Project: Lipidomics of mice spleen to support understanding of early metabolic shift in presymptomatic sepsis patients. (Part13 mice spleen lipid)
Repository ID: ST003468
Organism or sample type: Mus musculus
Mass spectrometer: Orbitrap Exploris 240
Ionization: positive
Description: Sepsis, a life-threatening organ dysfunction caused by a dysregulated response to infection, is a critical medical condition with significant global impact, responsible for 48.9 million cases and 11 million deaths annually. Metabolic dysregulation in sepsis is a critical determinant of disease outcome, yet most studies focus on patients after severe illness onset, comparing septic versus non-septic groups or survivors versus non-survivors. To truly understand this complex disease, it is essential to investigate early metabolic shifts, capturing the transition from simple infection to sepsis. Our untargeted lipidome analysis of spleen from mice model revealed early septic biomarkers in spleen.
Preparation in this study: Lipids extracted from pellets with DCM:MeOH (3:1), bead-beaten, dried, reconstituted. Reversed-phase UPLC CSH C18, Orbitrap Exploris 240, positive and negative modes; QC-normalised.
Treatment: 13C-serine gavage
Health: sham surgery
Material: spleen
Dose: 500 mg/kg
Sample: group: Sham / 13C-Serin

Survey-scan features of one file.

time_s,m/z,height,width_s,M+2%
325,926.250,7.1e5,7,-
325,927.251,7.1e5,6,48
325,299.062,6.9e5,5,-
325,971.260,6.1e5,5,-
325,919.151,2.5e5,6,-
326,355.070,2.5e6,5,16
326,712.292,2.1e6,5,38
326,371.101,1.6e6,6,24
326,968.260,1.3e6,6,76
326,445.120,1.3e6,12,-
326,726.305,1.3e6,5,-
326,671.182,1.2e6,5,-
326,577.127,1.0e6,5,23
326,672.180,8.6e5,5,-
326,697.253,7.4e5,5,-
326,611.364,6.7e5,5,-
326,711.268,5.4e5,5,-
326,954.242,5.2e5,6,-
326,933.127,5.1e5,5,69
326,675.199,4.1e5,3,37
326,745.261,4.0e5,26,-
326,554.175,3.2e5,57,-
326,268.979,2.7e5,6,-
326,227.451,2.6e5,5,-
326,202.078,3.1e6,6,-
326,940.230,1.8e6,5,69
326,691.172,1.3e6,5,58
326,203.086,9.6e5,4,-
326,704.523,8.6e5,14,-
326,955.242,5.9e5,5,59
326,684.257,5.0e5,5,-
326,806.263,2.8e5,8,-
326,476.306,2.8e5,7,-
326,285.010,2.6e5,6,-
326,656.426,2.4e5,5,-
327,684.454,1.7e6,5,-
327,1001.270,4.3e5,5,-
327,690.268,2.6e5,4,-
327,1000.267,3.2e5,7,-
328,716.229,2.7e6,5,51
328,419.314,2.8e5,7,-
328,350.893,2.6e5,68,-
329,744.261,5.3e5,27,-
329,728.523,3.3e5,6,-
329,1002.267,2.9e5,7,-
329,427.378,3.1e5,5,-
330,837.620,6.0e5,7,20
330,890.592,3.4e5,5,-
331,701.559,2.6e5,7,-
332,834.528,8.6e5,7,17
332,859.533,5.5e5,6,17
332,972.164,5.3e5,6,78
332,881.515,3.9e5,6,15
332,599.504,3.7e5,5,-
332,1028.227,3.6e5,7,81
333,754.538,2.4e6,7,14
333,876.560,2.2e6,6,19
333,741.195,4.2e5,7,52
333,804.226,2.5e6,5,59
333,818.242,2.2e6,5,68
333,783.110,1.8e6,5,61
333,767.136,1.7e6,5,53
333,517.903,1.6e6,7,-
333,745.154,9.9e5,5,-
333,746.154,8.1e5,5,42
333,727.143,2.8e5,5,42
334,1034.798,4.2e5,6,25
334,345.604,2.6e5,5,-
338,789.270,7.3e5,5,38
338,926.253,5.1e5,7,-
338,650.470,2.5e5,7,-
339,788.269,8.8e5,6,-
340,516.426,1.4e6,5,6
340,933.127,7.3e5,6,79
340,917.149,4.8e5,6,-
340,918.147,4.7e5,6,45
340,521.381,4.6e5,6,-
340,537.355,4.5e5,6,-
341,544.457,8.2e5,5,8
341,877.160,5.7e5,5,76
341,572.489,5.7e5,5,-
341,558.473,3.6e5,5,-
341,641.232,3.3e5,6,-
341,642.230,2.6e5,6,-
341,968.260,2.5e6,7,84
341,954.243,1.1e6,6,81
342,907.531,2.7e5,7,-
343,902.575,2.1e6,7,19
343,726.531,1.1e6,5,-
343,640.232,6.7e5,6,-
343,885.549,4.4e5,6,30
343,805.267,4.2e5,11,36
343,754.563,2.2e6,5,15
343,698.499,1.6e6,5,11
343,762.507,4.9e5,7,25
343,740.547,3.4e5,6,-
343,576.465,2.5e5,5,-
344,604.497,6.6e5,5,-
344,531.408,6.0e5,5,-
344,553.390,3.6e5,5,-
344,834.293,2.6e5,6,-
345,784.513,2.0e6,7,18
345,822.147,4.6e5,5,57
345,687.121,3.7e5,5,-
345,714.214,1.9e6,7,48
345,812.523,1.0e6,6,16
345,840.574,4.5e5,7,-
345,741.196,3.9e5,5,-
345,852.554,3.9e5,8,-
345,853.559,3.5e5,4,-
345,858.131,3.4e5,6,62
345,729.230,3.3e5,7,-
345,833.297,2.8e5,7,-
345,850.177,2.5e5,5,61
346,202.078,1.8e6,12,-
346,801.162,9.1e5,5,54
346,687.261,4.7e5,6,-
346,879.251,4.3e5,5,-
346,671.156,2.7e5,9,-
347,878.250,4.5e5,7,-
347,203.086,4.1e5,12,-
347,728.231,3.3e5,8,-
347,864.231,1.7e6,5,72
347,857.129,4.3e5,6,-
347,833.578,4.0e5,10,-
348,804.552,3.4e5,7,-
348,669.156,4.5e5,10,-
349,707.112,2.5e5,10,-
350,933.127,9.3e5,7,87
350,910.219,3.7e5,8,-
350,878.161,3.5e5,6,-
350,937.124,2.8e5,7,-
350,919.149,6.0e5,7,35
351,954.244,1.6e6,7,81
351,657.245,8.0e5,6,-
351,917.148,6.6e5,7,-
351,938.212,5.6e5,3,-
351,788.269,5.4e5,7,-
351,640.232,4.5e5,6,-
351,879.159,3.6e5,6,-
351,850.252,3.4e5,7,-
351,641.232,3.2e5,5,-
351,926.207,3.2e5,5,64
351,445.368,2.4e5,5,-
352,689.560,1.4e6,7,11
352,918.147,6.4e5,7,-
352,936.125,5.6e5,6,-
352,789.270,4.6e5,7,47
352,914.544,3.1e5,7,32
353,656.246,1.9e6,7,-
353,445.120,1.6e6,6,26
353,647.144,7.7e5,5,54
353,856.586,7.4e5,8,18
353,355.070,7.3e5,6,20
353,878.574,3.8e5,7,-
353,519.139,3.4e5,8,31
353,525.046,2.6e5,5,-
354,668.263,7.0e5,6,-
354,787.566,2.7e5,7,-
354,832.294,3.1e5,7,69
355,810.528,9.8e5,10,-
356,517.902,5.2e5,7,-
356,368.389,3.4e5,5,-
356,792.553,2.8e5,7,27
358,760.512,4.6e5,7,26
358,926.251,2.6e5,7,69
358,767.135,3.3e5,6,66
359,790.212,2.3e6,7,54
359,804.226,1.2e6,5,52
359,783.110,9.1e5,6,62
359,818.241,8.2e5,6,61
359,745.154,5.2e5,5,-
359,746.154,4.4e5,6,41
360,670.242,1.7e6,7,42
360,577.127,3.8e5,5,-
360,1028.226,3.7e5,7,-
360,692.523,3.3e5,8,-
361,698.274,3.7e5,5,39
363,972.164,5.6e5,7,81
364,1030.226,2.5e5,7,41
365,744.260,5.6e5,16,-
365,669.154,2.4e5,3,-
366,788.522,3.2e6,8,13
366,595.136,3.2e6,5,44
366,723.143,1.7e6,5,55
366,730.245,7.7e5,4,-
366,579.105,2.9e5,3,-
366,828.551,9.7e5,5,-
369,285.010,3.1e6,6,-
369,857.203,2.7e6,6,53
369,268.978,2.6e6,8,-
369,203.081,2.5e6,7,-
369,212.816,1.7e6,6,-
369,372.102,1.6e6,6,-
369,212.559,1.5e6,6,-
369,738.507,1.5e6,6,-
369,902.265,1.4e6,6,-
369,223.064,1.4e6,7,-
369,213.059,1.3e6,6,-
369,297.082,1.1e6,5,-
